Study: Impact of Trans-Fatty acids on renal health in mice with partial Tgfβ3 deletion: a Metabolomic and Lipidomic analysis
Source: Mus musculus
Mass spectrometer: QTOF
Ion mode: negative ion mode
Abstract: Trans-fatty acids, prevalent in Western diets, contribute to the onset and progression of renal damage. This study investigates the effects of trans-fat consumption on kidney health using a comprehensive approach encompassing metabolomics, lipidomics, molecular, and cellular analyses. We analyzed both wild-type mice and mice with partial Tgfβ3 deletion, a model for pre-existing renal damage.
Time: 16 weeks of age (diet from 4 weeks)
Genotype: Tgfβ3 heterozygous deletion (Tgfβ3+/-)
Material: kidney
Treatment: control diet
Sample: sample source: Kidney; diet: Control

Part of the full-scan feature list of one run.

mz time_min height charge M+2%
319.140 0.77 1.8e3 - -
324.093 0.77 1.7e3 - -
455.043 0.77 1.6e3 - -
450.141 0.77 1.6e3 - -
148.007 0.77 1.4e3 - -
150.905 0.77 1.1e3 - -
375.131 0.77 1.1e3 - -
332.994 0.77 9.3e2 - -
170.869 0.78 3.5e3 - -
549.175 0.78 3.3e3 - -
168.872 0.78 2.9e3 - -
144.872 0.78 2.8e3 - -
403.150 0.78 2.7e3 - -
242.984 0.78 2.7e3 - -
290.874 0.78 2.7e3 - -
347.992 0.78 2.5e3 - -
181.838 0.78 2.4e3 - -
189.869 0.78 2.3e3 - -
333.060 0.78 2.3e3 - -
389.131 0.78 2.3e3 - -
146.983 0.78 2.3e3 - -
217.884 0.78 2.3e3 - -
436.008 0.78 2.2e3 - -
200.863 0.78 2.1e3 - -
225.017 0.78 1.8e3 - -
275.846 0.78 1.8e3 - -
385.139 0.78 1.8e3 - -
594.149 0.78 1.5e3 - -
524.179 0.78 1.5e3 - -
261.134 0.78 1.4e3 - -
193.857 0.78 1.4e3 - -
147.030 0.78 1.3e3 - -
158.888 0.78 1.3e3 - -
236.021 0.78 1.2e3 - -
178.051 0.78 1.2e3 - -
153.869 0.78 1.2e3 - -
410.101 0.78 1.1e3 - -
90.028 0.78 1.1e3 - -
349.149 0.78 1.1e3 - -
372.106 0.78 1.0e3 - -
215.888 0.80 3.7e3 - -
275.907 0.80 3.6e3 - -
363.926 0.80 3.2e3 - -
617.175 0.80 3.0e3 - -
202.878 0.80 3.0e3 - -
148.909 0.80 2.6e3 - -
344.112 0.80 2.6e3 - -
289.906 0.80 2.6e3 - -
274.917 0.80 2.1e3 - -
166.866 0.80 1.9e3 - -
156.893 0.80 1.7e3 - -
142.876 0.80 1.7e3 - -
183.879 0.80 1.7e3 - -
397.904 0.80 1.4e3 - -
191.860 0.80 1.4e3 - -
202.860 0.80 1.4e3 - -
173.082 0.80 1.4e3 - -
551.175 0.80 1.3e3 - -
231.967 0.80 1.2e3 - -
361.931 0.80 1.2e3 - -
484.937 0.80 1.1e3 - -
133.905 0.80 1.1e3 - -
290.106 0.80 1.0e3 - -
186.043 0.82 2.8e3 - -
171.102 0.82 2.8e3 - -
365.923 0.82 2.3e3 - -
125.097 0.82 2.2e3 - -
180.918 0.82 1.9e3 - -
114.024 0.82 1.9e3 - -
172.099 0.82 1.7e3 - -
217.053 0.82 1.6e3 - -
362.935 0.82 1.5e3 - -
354.064 0.82 1.5e3 - -
364.930 0.82 1.4e3 - -
564.258 0.82 1.1e3 - -
431.227 0.82 1.1e3 - -
107.049 0.82 1.1e3 - -
437.226 0.83 2.8e3 - -
122.876 0.83 2.5e3 - -
439.243 0.83 2.4e3 - -
201.113 0.83 2.2e3 - -
376.066 0.83 1.9e3 - -
1010.026 0.83 1.8e3 - -
118.900 0.83 1.7e3 - -
477.222 0.83 1.5e3 - -
475.209 0.83 1.4e3 - -
276.915 0.83 1.1e3 - -
141.092 0.83 1.1e3 - -
241.071 0.83 1.1e3 - -
428.058 0.83 1.0e3 - -
444.027 0.83 1.0e3 - -
750.959 0.83 9.9e2 - -
225.055 0.83 9.9e2 - -
888.937 0.83 9.7e2 - -
391.211 0.83 9.7e2 - -
588.255 0.83 9.5e2 - -
495.223 0.83 9.2e2 - -
183.103 0.83 9.2e2 - -
382.001 0.85 3.0e3 - -
277.122 0.85 2.4e3 - -
548.262 0.85 2.1e3 - -
157.012 0.85 2.1e3 - -
225.113 0.85 2.1e3 - -
201.039 0.85 2.0e3 - -
546.248 0.85 2.0e3 - -
569.332 0.85 1.9e3 - -
128.933 0.85 1.9e3 - -
559.205 0.85 1.8e3 - -
279.124 0.85 1.8e3 - -
182.059 0.85 1.7e3 - -
144.992 0.85 1.7e3 - -
572.263 0.85 1.6e3 - -
487.252 0.85 1.6e3 - -
441.246 0.85 1.5e3 - -
415.229 0.85 1.4e3 - -
253.008 0.85 1.4e3 - -
299.029 0.85 1.3e3 - -
241.052 0.85 1.3e3 - -
209.118 0.85 1.2e3 - -
172.985 0.85 1.2e3 - -
155.107 0.85 1.2e3 - -
570.248 0.85 1.1e3 - -
353.049 0.85 1.1e3 - -
313.167 0.85 1.0e3 - -
166.920 0.85 1.0e3 - -
386.063 0.85 9.9e2 - -
241.108 0.85 9.4e2 - -
168.990 0.85 9.4e2 - -
134.865 0.87 3.0e3 - -
126.936 0.87 2.7e3 - -
449.275 0.87 2.6e3 - -
281.140 0.87 2.2e3 - -
197.118 0.87 2.1e3 - -
447.260 0.87 2.0e3 - -
771.386 0.87 2.0e3 - -
367.212 0.87 1.8e3 - -
144.960 0.87 1.8e3 - -
473.280 0.87 1.8e3 - -
341.022 0.87 1.8e3 - -
461.233 0.87 1.5e3 - -
445.243 0.87 1.5e3 - -
223.097 0.87 1.4e3 - -
269.132 0.87 1.3e3 - -
369.228 0.87 1.3e3 - -
68.996 0.87 1.3e3 - -
237.113 0.87 1.3e3 - -
181.085 0.87 1.3e3 - -
215.129 0.87 1.2e3 - -
459.217 0.87 1.2e3 - -
365.197 0.87 1.2e3 - -
207.103 0.87 1.1e3 - -
167.108 0.87 1.1e3 - -
574.277 0.87 1.1e3 - -
194.989 0.87 1.1e3 - -
263.128 0.87 1.0e3 - -
283.153 0.87 1.0e3 - -
137.025 0.87 1.0e3 - -
327.217 0.88 3.4e3 - -
215.052 0.88 2.9e3 - -
333.075 0.88 2.2e3 - -
553.338 0.88 2.1e3 - -
443.228 0.88 2.0e3 - -
471.259 0.88 1.9e3 - -
227.129 0.88 1.8e3 - -
508.268 0.88 1.8e3 - -
469.243 0.88 1.6e3 - -
228.987 0.88 1.6e3 - -
582.274 0.88 1.5e3 - -
401.019 0.88 1.5e3 - -
311.084 0.88 1.5e3 - -
150.981 0.88 1.4e3 - -
427.232 0.88 1.3e3 - -
195.102 0.88 1.3e3 - -
598.247 0.88 1.3e3 - -
371.958 0.88 1.2e3 - -
441.212 0.88 1.2e3 - -
327.183 0.88 1.2e3 - -
211.134 0.88 1.1e3 - -
370.087 0.88 1.1e3 - -
149.023 0.88 9.9e2 - -
221.118 0.88 9.6e2 - -
356.991 0.88 9.5e2 - -
419.210 0.88 9.1e2 - -
94.994 0.88 8.9e2 - -
340.996 0.90 2.7e3 - -
405.264 0.90 2.7e3 - -
132.868 0.90 2.4e3 - -
169.087 0.90 1.8e3 - -
217.899 0.90 1.5e3 - -
178.993 0.90 1.5e3 - -
267.967 0.90 1.4e3 - -
243.027 0.90 1.2e3 - -
254.986 0.90 1.1e3 - -
492.237 0.90 1.1e3 - -
156.996 0.90 1.1e3 - -
209.085 0.90 9.8e2 - -
251.096 0.92 3.4e3 - -
197.061 0.92 2.8e3 - -
288.970 0.92 2.3e3 - -
92.921 0.92 2.1e3 - -
